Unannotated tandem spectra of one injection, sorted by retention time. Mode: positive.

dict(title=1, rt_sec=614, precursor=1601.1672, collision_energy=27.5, productMz=[146.9825, 184.0740, 198.0899, 607.5028, 611.4984, 623.5049, 633.5264, 649.5194, 650.5182, 731.5073, 732.5059, 757.5214, 758.5183, 773.5083], rel=[66, 100, 18, 29, 22, 24, 21, 45, 24, 38, 35, 41, 20, 18])

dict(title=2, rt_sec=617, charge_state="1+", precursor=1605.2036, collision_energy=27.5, productMz=[146.9823, 184.0740, 185.0771, 649.5147], rel=[6, 100, 5, 4])

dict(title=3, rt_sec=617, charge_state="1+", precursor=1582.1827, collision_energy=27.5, productMz=[184.0739], rel=[100])

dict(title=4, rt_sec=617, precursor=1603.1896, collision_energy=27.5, productMz=[146.9818, 184.0740, 185.0770, 198.0893, 649.5201, 673.5241], rel=[5, 100, 4, 3, 3, 4])

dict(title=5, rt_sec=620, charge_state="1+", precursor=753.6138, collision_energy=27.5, productMz=[86.0967, 184.0740, 570.5243, 694.5148], rel=[6, 100, 10, 3])

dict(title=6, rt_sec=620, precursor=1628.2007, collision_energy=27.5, productMz=[146.9820, 184.0739, 673.5176, 797.5148, 856.5905], rel=[6, 100, 12, 4, 3])

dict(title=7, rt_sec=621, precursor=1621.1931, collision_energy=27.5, productMz=[125.0000, 146.9813, 184.0740, 185.0772, 673.5198, 674.5250, 797.5143, 1476.8967], rel=[5, 4, 100, 11, 7, 5, 6, 4])

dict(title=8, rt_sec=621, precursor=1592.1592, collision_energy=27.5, productMz=[146.9823, 184.0739, 198.0897, 552.5102, 573.4865, 574.4909, 673.5203, 674.5252, 675.5257, 697.4828, 757.5629, 797.5111, 798.5187, 834.6003], rel=[16, 100, 5, 3, 4, 4, 10, 11, 7, 4, 5, 4, 5, 4])

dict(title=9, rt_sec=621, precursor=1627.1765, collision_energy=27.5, productMz=[146.9819, 184.0738, 300.3322, 370.9781, 439.9344, 471.4294, 498.0697, 570.5219, 673.5163, 674.5281, 727.0912, 772.5972, 773.5198, 797.5192], rel=[28, 100, 8, 9, 8, 9, 9, 13, 44, 22, 9, 10, 16, 24])

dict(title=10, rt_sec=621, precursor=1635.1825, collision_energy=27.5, productMz=[146.9818, 184.0740, 185.0770, 228.1963, 325.3821, 330.8966, 556.4395, 651.5378, 673.5156, 674.5281, 715.2151, 797.5111, 798.5218, 799.5564], rel=[22, 100, 8, 4, 5, 6, 6, 7, 42, 16, 6, 25, 6, 8])

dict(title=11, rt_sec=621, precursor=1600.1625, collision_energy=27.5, productMz=[145.1819, 146.9818, 173.7701, 184.0738, 201.4789, 416.3777, 673.5192, 707.4975, 797.5229, 847.8733, 897.7962], rel=[10, 34, 9, 100, 10, 16, 90, 40, 20, 14, 16])

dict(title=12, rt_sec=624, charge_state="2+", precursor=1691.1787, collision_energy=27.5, productMz=[651.5373, 652.5390, 673.5190, 674.5220, 797.5117, 798.5149, 856.5850, 857.5890], rel=[8, 5, 100, 51, 58, 31, 50, 32])

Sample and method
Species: Mus musculus
Acquired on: Thermo Q Exactive Orbitrap
This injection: medium: high-fat diet; treatment: dimethyl fumarate; material: blood plasma; sample source: Plasma; chromatography: Reversed phase; Thermo Acclaim C30 (150 x 2.1mm,3um); diet: HFD
Dataset: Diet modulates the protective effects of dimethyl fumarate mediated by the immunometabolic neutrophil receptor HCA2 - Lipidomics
